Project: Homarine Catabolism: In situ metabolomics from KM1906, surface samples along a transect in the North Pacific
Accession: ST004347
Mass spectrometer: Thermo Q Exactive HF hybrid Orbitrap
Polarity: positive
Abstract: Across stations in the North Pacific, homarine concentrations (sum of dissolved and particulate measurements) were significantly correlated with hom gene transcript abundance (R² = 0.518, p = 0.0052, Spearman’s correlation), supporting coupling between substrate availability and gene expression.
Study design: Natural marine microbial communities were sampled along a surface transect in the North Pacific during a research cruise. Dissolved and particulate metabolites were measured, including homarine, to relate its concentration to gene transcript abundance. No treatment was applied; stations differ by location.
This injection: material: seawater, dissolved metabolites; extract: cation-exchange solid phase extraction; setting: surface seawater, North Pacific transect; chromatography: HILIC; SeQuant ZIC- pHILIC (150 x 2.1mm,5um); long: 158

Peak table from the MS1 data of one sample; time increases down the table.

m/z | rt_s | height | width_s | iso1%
229.228 | 110 | 7.4e4 | 11 | -
161.096 | 110 | 5.9e4 | 340 | -
186.149 | 110 | 5.8e4 | 11 | -
222.091 | 110 | 5.8e4 | 19 | -
136.076 | 110 | 5.7e4 | 9 | -
141.091 | 110 | 5.3e4 | 10 | -
121.101 | 110 | 4.9e4 | 19 | -
207.018 | 110 | 3.6e4 | 24 | -
176.107 | 110 | 3.0e4 | 17 | -
182.045 | 110 | 3.0e4 | 4 | -
206.140 | 110 | 2.9e4 | 28 | -
209.138 | 110 | 2.8e4 | 4 | -
474.894 | 110 | 2.4e4 | 15 | -
238.180 | 110 | 2.2e4 | 5 | -
307.097 | 110 | 1.9e4 | 13 | -
182.081 | 110 | 1.8e4 | 8 | -
117.091 | 111 | 8.8e4 | 9 | -
287.163 | 111 | 8.0e4 | 12 | -
139.075 | 111 | 7.3e4 | 9 | -
258.170 | 111 | 6.2e4 | 8 | -
432.281 | 111 | 4.5e4 | 10 | -
300.170 | 111 | 3.7e4 | 10 | -
213.113 | 111 | 3.5e4 | 11 | -
318.239 | 111 | 2.9e4 | 11 | -
339.088 | 111 | 2.5e4 | 42 | -
305.174 | 111 | 2.4e4 | 4 | -
191.111 | 111 | 2.2e4 | 8 | -
709.516 | 111 | 1.9e4 | 11 | -
213.094 | 111 | 1.6e4 | 8 | -
218.212 | 111 | 1.5e4 | 6 | -
139.112 | 112 | 6.9e4 | 12 | -
229.191 | 112 | 6.5e4 | 7 | -
166.123 | 112 | 4.7e4 | 7 | -
243.055 | 112 | 3.0e4 | 63 | -
196.133 | 112 | 2.3e4 | 16 | -
153.128 | 112 | 1.8e4 | 13 | -
218.175 | 113 | 9.0e4 | 8 | -
332.220 | 113 | 5.1e4 | 11 | -
223.154 | 113 | 4.3e4 | 15 | -
133.084 | 113 | 3.4e4 | 11 | -
324.167 | 113 | 3.4e4 | 8 | -
159.113 | 113 | 3.2e4 | 8 | -
228.160 | 113 | 3.0e4 | 15 | -
210.149 | 113 | 2.9e4 | 15 | -
256.145 | 113 | 2.6e4 | 6 | -
84.081 | 113 | 2.4e4 | 21 | -
399.109 | 113 | 2.4e4 | 102 | -
103.076 | 113 | 2.4e4 | 10 | -
157.123 | 113 | 2.1e4 | 5 | -
210.134 | 113 | 1.8e4 | 11 | -
348.249 | 114 | 5.8e4 | 10 | -
162.091 | 114 | 5.1e4 | 12 | -
327.201 | 114 | 3.9e4 | 6 | -
173.079 | 114 | 3.1e4 | 7 | -
288.113 | 114 | 2.8e4 | 30 | -
88.096 | 114 | 2.5e4 | 13 | -
314.181 | 114 | 2.3e4 | 7 | -
128.107 | 115 | 6.6e4 | 27 | -
302.185 | 115 | 5.1e4 | 11 | -
242.045 | 115 | 4.4e4 | 15 | -
298.157 | 115 | 2.8e4 | 11 | -
267.180 | 115 | 2.7e4 | 7 | -
146.118 | 115 | 2.2e4 | 5 | -
216.066 | 116 | 8.5e4 | 13 | -
125.036 | 116 | 8.1e4 | 5 | -
345.169 | 116 | 7.3e4 | 7 | 35
115.076 | 116 | 6.9e4 | 7 | -
237.196 | 116 | 4.8e4 | 13 | -
116.071 | 116 | 4.6e4 | 9 | -
133.086 | 116 | 3.7e4 | 6 | -
278.081 | 116 | 3.2e4 | 15 | -
127.076 | 116 | 3.0e4 | 33 | -
122.060 | 116 | 3.0e4 | 10 | -
144.081 | 116 | 2.9e4 | 28 | -
293.150 | 116 | 2.7e4 | 7 | -
332.186 | 116 | 2.6e4 | 62 | -
147.081 | 116 | 2.3e4 | 31 | -
236.128 | 116 | 2.3e4 | 12 | -
151.087 | 116 | 1.9e4 | 6 | -
186.092 | 116 | 1.8e4 | 6 | -
121.029 | 117 | 5.1e4 | 7 | -
215.176 | 117 | 2.3e4 | 7 | -
312.229 | 117 | 2.3e4 | 15 | -
125.060 | 118 | 7.7e4 | 6 | -
283.175 | 118 | 7.6e4 | 7 | -
168.066 | 118 | 6.2e4 | 8 | -
196.155 | 118 | 4.9e4 | 6 | -
248.222 | 118 | 4.9e4 | 12 | -
182.060 | 118 | 4.8e4 | 13 | -
250.053 | 118 | 4.3e4 | 11 | -
158.060 | 118 | 3.5e4 | 10 | -
220.097 | 118 | 3.4e4 | 10 | -
156.081 | 118 | 2.8e4 | 11 | -
388.212 | 118 | 2.6e4 | 17 | -
179.128 | 119 | 8.7e4 | 7 | -
125.096 | 119 | 6.4e4 | 12 | -
152.107 | 119 | 6.3e4 | 14 | -
192.160 | 119 | 3.9e4 | 9 | -
235.081 | 119 | 1.9e4 | 14 | -
113.060 | 119 | 1.7e4 | 13 | -
121.086 | 120 | 8.6e4 | 7 | -
107.086 | 120 | 5.6e4 | 30 | -
154.086 | 120 | 5.4e4 | 13 | -
198.113 | 120 | 5.0e4 | 10 | -
150.085 | 120 | 3.5e4 | 7 | -
209.139 | 120 | 2.7e4 | 6 | -
169.134 | 120 | 2.5e4 | 11 | -
343.296 | 120 | 5.4e4 | 31 | -
171.092 | 120 | 4.0e4 | 11 | -
85.065 | 120 | 4.0e4 | 10 | -
130.065 | 120 | 3.6e4 | 8 | -
124.112 | 120 | 3.2e4 | 22 | -
375.205 | 120 | 3.2e4 | 11 | -
248.128 | 120 | 3.1e4 | 7 | -
179.118 | 120 | 3.0e4 | 22 | -
222.149 | 120 | 2.9e4 | 24 | -
313.176 | 120 | 2.7e4 | 41 | -
279.134 | 120 | 2.0e4 | 5 | -
148.039 | 120 | 1.7e4 | 8 | -
212.090 | 121 | 7.7e4 | 5 | -
148.076 | 121 | 5.5e4 | 11 | -
220.154 | 121 | 4.9e4 | 7 | -
149.096 | 121 | 4.0e4 | 10 | -
225.110 | 121 | 2.6e4 | 6 | -
180.175 | 121 | 2.5e4 | 6 | -
224.128 | 121 | 2.1e4 | 15 | -
292.212 | 122 | 3.1e4 | 7 | -
93.070 | 122 | 2.5e4 | 31 | -
111.044 | 123 | 4.7e4 | 8 | -
155.070 | 123 | 3.1e4 | 9 | -
91.051 | 123 | 1.9e4 | 5 | -
183.055 | 124 | 7.6e4 | 10 | -
181.134 | 124 | 3.0e4 | 12 | -
138.085 | 124 | 2.7e4 | 10 | -
199.144 | 124 | 2.2e4 | 11 | -
112.051 | 124 | 2.0e4 | 7 | -
244.986 | 125 | 9.4e4 | 10 | -
213.094 | 125 | 1.9e4 | 8 | -
490.058 | 126 | 7.3e4 | 5 | -
296.141 | 126 | 6.9e4 | 11 | 26
189.114 | 126 | 5.9e4 | 19 | -
453.344 | 126 | 5.4e4 | 14 | -
359.209 | 126 | 3.3e4 | 12 | -
288.290 | 126 | 3.1e4 | 70 | -
206.140 | 126 | 3.0e4 | 12 | -
353.936 | 126 | 2.9e4 | 14 | -
301.097 | 126 | 2.5e4 | 11 | -
159.030 | 126 | 2.1e4 | 11 | -
160.023 | 126 | 2.0e4 | 4 | -
195.088 | 126 | 2.0e4 | 9 | -
115.089 | 127 | 6.2e4 | 6 | -
182.139 | 127 | 4.7e4 | 6 | -
289.122 | 127 | 4.4e4 | 6 | -
208.133 | 127 | 4.0e4 | 18 | -
191.082 | 127 | 3.0e4 | 6 | -
340.259 | 127 | 2.9e4 | 7 | -
106.066 | 127 | 2.4e4 | 9 | -
234.134 | 127 | 2.0e4 | 11 | -
452.116 | 128 | 8.2e4 | 5 | -
435.089 | 128 | 8.0e4 | 5 | -
312.230 | 128 | 5.0e4 | 8 | -
183.113 | 128 | 5.0e4 | 17 | -
781.281 | 128 | 4.5e4 | 4 | -
236.113 | 128 | 2.7e4 | 7 | -
112.087 | 128 | 2.7e4 | 14 | -
198.128 | 128 | 2.5e4 | 9 | -
185.129 | 128 | 2.0e4 | 7 | -
191.164 | 128 | 1.9e4 | 10 | -
235.075 | 129 | 5.6e4 | 4 | -
240.181 | 129 | 5.2e4 | 6 | -
158.071 | 129 | 4.3e4 | 7 | -
134.071 | 129 | 4.2e4 | 12 | -
133.086 | 129 | 3.2e4 | 6 | -
440.045 | 129 | 3.2e4 | 5 | -
82.066 | 129 | 2.7e4 | 19 | -
131.163 | 129 | 2.4e4 | 13 | -
275.233 | 130 | 8.0e4 | 5 | -
513.134 | 130 | 6.6e4 | 7 | -
134.060 | 130 | 6.2e4 | 7 | -
274.086 | 130 | 4.3e4 | 10 | -
256.264 | 130 | 3.9e4 | 34 | -
239.984 | 130 | 3.8e4 | 6 | -
240.123 | 130 | 3.7e4 | 5 | -
186.185 | 130 | 1.9e4 | 14 | -
200.165 | 131 | 8.2e4 | 11 | -
286.012 | 131 | 7.9e4 | 10 | -
136.103 | 131 | 5.2e4 | 7 | -
195.065 | 131 | 4.1e4 | 5 | -
237.986 | 131 | 2.9e4 | 5 | -
193.002 | 131 | 2.3e4 | 21 | -
181.026 | 132 | 9.0e4 | 5 | -
182.154 | 132 | 6.7e4 | 12 | -
162.055 | 132 | 6.6e4 | 7 | -
167.118 | 132 | 3.1e4 | 10 | -
269.959 | 133 | 6.8e4 | 5 | -
244.264 | 133 | 3.4e4 | 43 | -
133.076 | 133 | 5.9e4 | 5 | -
169.122 | 133 | 4.4e4 | 5 | -
165.102 | 133 | 3.8e4 | 20 | -
237.102 | 133 | 3.1e4 | 8 | -
251.139 | 134 | 9.6e4 | 6 | -
136.039 | 134 | 9.2e4 | 11 | -
170.060 | 134 | 9.2e4 | 6 | -
206.045 | 134 | 9.0e4 | 5 | -
277.061 | 134 | 8.5e4 | 6 | -
139.087 | 134 | 8.0e4 | 6 | -
234.170 | 134 | 7.9e4 | 5 | -
256.072 | 134 | 7.7e4 | 6 | -
225.135 | 134 | 7.6e4 | 4 | -
171.102 | 134 | 7.6e4 | 7 | -
177.066 | 134 | 7.5e4 | 7 | -
177.055 | 134 | 7.5e4 | 21 | -
191.045 | 134 | 7.4e4 | 6 | -
196.097 | 134 | 7.0e4 | 5 | -
182.118 | 134 | 6.6e4 | 31 | -
150.085 | 134 | 6.5e4 | 5 | -
275.082 | 134 | 6.5e4 | 7 | -
167.082 | 134 | 6.5e4 | 7 | -
169.102 | 134 | 6.4e4 | 6 | -
238.050 | 134 | 6.3e4 | 4 | -
181.097 | 134 | 6.1e4 | 11 | -
246.170 | 134 | 6.0e4 | 5 | -
192.066 | 134 | 5.5e4 | 6 | -
216.102 | 134 | 5.4e4 | 4 | -
265.097 | 134 | 5.3e4 | 12 | -
238.086 | 134 | 5.0e4 | 26 | -
169.097 | 134 | 4.9e4 | 6 | -
170.154 | 134 | 4.7e4 | 5 | -
163.087 | 134 | 4.6e4 | 12 | -
141.091 | 134 | 4.4e4 | 6 | -
279.077 | 134 | 4.3e4 | 4 | -
185.071 | 134 | 4.1e4 | 7 | -
108.081 | 134 | 3.7e4 | 27 | -
300.134 | 134 | 3.6e4 | 9 | -
228.123 | 134 | 3.1e4 | 22 | -
240.077 | 135 | 9.8e4 | 5 | -
292.061 | 135 | 9.8e4 | 5 | -
256.166 | 135 | 9.7e4 | 5 | -
243.077 | 135 | 9.6e4 | 4 | -
236.092 | 135 | 9.6e4 | 4 | -
150.055 | 135 | 9.4e4 | 4 | -
230.081 | 135 | 9.0e4 | 3 | -
130.065 | 135 | 8.9e4 | 5 | -
128.050 | 135 | 8.9e4 | 6 | -
204.066 | 135 | 8.7e4 | 5 | -
241.155 | 135 | 8.6e4 | 391 | -
206.140 | 135 | 8.6e4 | 6 | -
180.066 | 135 | 8.4e4 | 5 | -
142.086 | 135 | 8.3e4 | 6 | -
222.113 | 135 | 8.0e4 | 4 | -
196.087 | 135 | 7.9e4 | 15 | -
230.045 | 135 | 7.8e4 | 5 | -
212.083 | 135 | 7.7e4 | 12 | -
101.080 | 135 | 7.7e4 | 5 | -
195.113 | 135 | 7.6e4 | 11 | -
203.082 | 135 | 7.6e4 | 5 | -
254.046 | 135 | 7.5e4 | 6 | -
217.097 | 135 | 7.4e4 | 5 | -
205.050 | 135 | 7.3e4 | 3 | -
169.076 | 135 | 7.2e4 | 11 | -
229.061 | 135 | 7.2e4 | 5 | -
221.071 | 135 | 7.1e4 | 9 | -
232.154 | 135 | 6.9e4 | 5 | -
74.061 | 135 | 6.9e4 | 28 | -
280.061 | 135 | 6.6e4 | 4 | -
257.056 | 135 | 6.6e4 | 6 | -
210.113 | 135 | 6.4e4 | 5 | -
232.061 | 135 | 6.2e4 | 5 | -
111.081 | 135 | 5.9e4 | 7 | -
122.060 | 135 | 5.9e4 | 9 | -
264.181 | 135 | 5.7e4 | 4 | -
185.117 | 135 | 5.6e4 | 7 | -
149.071 | 135 | 5.5e4 | 5 | -
193.134 | 135 | 5.4e4 | 4 | -
230.970 | 135 | 5.2e4 | 9 | -
192.102 | 135 | 5.1e4 | 7 | -
211.108 | 135 | 5.0e4 | 6 | -
281.056 | 135 | 4.9e4 | 6 | -
204.123 | 135 | 4.9e4 | 3 | -
271.996 | 135 | 4.8e4 | 5 | -
317.092 | 135 | 4.7e4 | 6 | -
184.097 | 135 | 4.6e4 | 7 | -
127.087 | 135 | 4.6e4 | 57 | -
264.077 | 135 | 4.3e4 | 6 | -
139.075 | 135 | 4.3e4 | 5 | -
243.171 | 135 | 4.2e4 | 4 | -
283.071 | 135 | 4.2e4 | 5 | -
209.129 | 135 | 4.2e4 | 6 | -
256.060 | 135 | 4.1e4 | 14 | -
140.071 | 135 | 4.1e4 | 7 | -
253.061 | 135 | 4.0e4 | 5 | -
164.107 | 135 | 4.0e4 | 38 | -
279.134 | 135 | 4.0e4 | 4 | -
307.071 | 135 | 3.8e4 | 5 | -
212.128 | 135 | 3.7e4 | 8 | -
105.045 | 135 | 3.7e4 | 12 | -
238.107 | 135 | 3.2e4 | 7 | -
280.176 | 136 | 8.7e4 | 5 | -
202.144 | 136 | 8.6e4 | 7 | -
261.121 | 136 | 8.3e4 | 4 | -
315.301 | 136 | 8.2e4 | 9 | -
230.248 | 136 | 7.8e4 | 14 | -
194.045 | 136 | 7.1e4 | 5 | -
211.144 | 136 | 6.2e4 | 6 | -
329.280 | 136 | 4.5e4 | 30 | -
182.081 | 136 | 3.2e4 | 13 | -
125.083 | 136 | 2.9e4 | 22 | -
217.107 | 137 | 9.2e4 | 9 | -
252.144 | 137 | 4.6e4 | 5 | -
97.992 | 138 | 3.5e4 | 17 | -
286.012 | 138 | 3.2e4 | 5 | -
148.039 | 139 | 3.9e4 | 15 | -
328.164 | 139 | 3.1e4 | 16 | -
126.075 | 139 | 2.8e4 | 13 | -
178.123 | 139 | 2.7e4 | 77 | -
193.095 | 139 | 2.7e4 | 11 | -
145.097 | 139 | 2.2e4 | 20 | -
141.983 | 139 | 2.1e4 | 7 | -
141.114 | 140 | 9.2e4 | 53 | -
106.066 | 140 | 4.0e4 | 5 | -
234.134 | 140 | 2.6e4 | 7 | -
126.066 | 140 | 2.6e4 | 64 | -
147.080 | 140 | 2.5e4 | 13 | -
171.075 | 140 | 2.1e4 | 29 | -
96.056 | 141 | 3.4e4 | 18 | -
212.033 | 141 | 3.3e4 | 30 | -
115.076 | 141 | 3.0e4 | 10 | -
196.170 | 141 | 2.2e4 | 9 | -
150.128 | 141 | 1.7e4 | 17 | -
235.081 | 142 | 3.1e4 | 23 | -
261.144 | 142 | 1.7e4 | 5 | -
62.982 | 143 | 9.7e4 | 33 | -
106.053 | 143 | 3.9e4 | 24 | -
105.044 | 143 | 3.5e4 | 11 | -
179.064 | 143 | 2.5e4 | 42 | -
185.092 | 143 | 1.9e4 | 7 | -
213.094 | 143 | 1.6e4 | 6 | -
218.936 | 144 | 2.8e4 | 16 | -
168.946 | 144 | 2.5e4 | 27 | -
346.175 | 144 | 2.1e4 | 7 | -
193.134 | 144 | 1.7e4 | 10 | -
136.101 | 144 | 1.6e4 | 7 | -
123.027 | 145 | 4.1e4 | 17 | -
126.128 | 145 | 2.4e4 | 64 | -
85.051 | 145 | 2.3e4 | 16 | -
251.223 | 145 | 2.3e4 | 56 | -
146.081 | 145 | 1.8e4 | 8 | -
124.112 | 145 | 1.7e4 | 12 | -
208.935 | 145 | 1.6e4 | 8 | -
144.928 | 145 | 4.0e4 | 37 | -
82.066 | 145 | 2.8e4 | 22 | -
77.039 | 145 | 2.6e4 | 75 | -
124.040 | 146 | 5.1e4 | 18 | -
361.253 | 146 | 2.0e4 | 19 | -
330.264 | 146 | 1.5e4 | 12 | -
216.095 | 147 | 4.8e4 | 21 | -
223.957 | 147 | 2.4e4 | 13 | -
297.041 | 147 | 1.5e4 | 9 | -
148.053 | 148 | 2.0e4 | 19 | -
111.067 | 149 | 2.8e4 | 28 | -
709.516 | 149 | 2.3e4 | 9 | -
314.148 | 149 | 2.1e4 | 22 | -
184.038 | 149 | 2.0e4 | 68 | -
84.045 | 149 | 1.6e4 | 10 | -
188.054 | 149 | 1.5e4 | 5 | -
174.074 | 150 | 4.1e4 | 29 | -
353.936 | 150 | 3.7e4 | 36 | -
132.121 | 150 | 2.9e4 | 42 | -
140.082 | 150 | 2.1e4 | 11 | -
127.075 | 150 | 1.6e4 | 18 | -
177.969 | 151 | 3.3e4 | 13 | -
185.071 | 151 | 2.1e4 | 17 | -
315.191 | 152 | 9.0e4 | 41 | -
184.061 | 152 | 3.9e4 | 20 | -
175.971 | 152 | 2.7e4 | 19 | -
193.102 | 152 | 2.5e4 | 48 | -
121.040 | 153 | 2.9e4 | 30 | -
72.045 | 153 | 2.6e4 | 18 | -
95.019 | 153 | 2.1e4 | 49 | -
475.298 | 153 | 2.0e4 | 75 | -
428.276 | 153 | 1.8e4 | 7 | -
256.166 | 153 | 1.7e4 | 20 | -
242.968 | 154 | 4.3e4 | 19 | -
313.178 | 154 | 4.1e4 | 17 | -
84.081 | 154 | 3.0e4 | 92 | -
160.023 | 154 | 1.7e4 | 9 | -
104.037 | 154 | 1.5e4 | 21 | -
135.055 | 155 | 4.6e4 | 20 | -
186.185 | 155 | 2.3e4 | 29 | -
136.102 | 155 | 2.3e4 | 6 | -
172.133 | 155 | 2.1e4 | 15 | -
117.139 | 155 | 1.8e4 | 18 | -
253.061 | 155 | 1.7e4 | 7 | -
158.081 | 156 | 4.2e4 | 30 | -
105.045 | 156 | 3.6e4 | 15 | -
162.033 | 156 | 3.6e4 | 18 | -
159.031 | 156 | 2.5e4 | 70 | -
134.090 | 156 | 2.3e4 | 15 | -
414.063 | 156 | 2.0e4 | 22 | -
318.301 | 156 | 1.8e4 | 9 | -
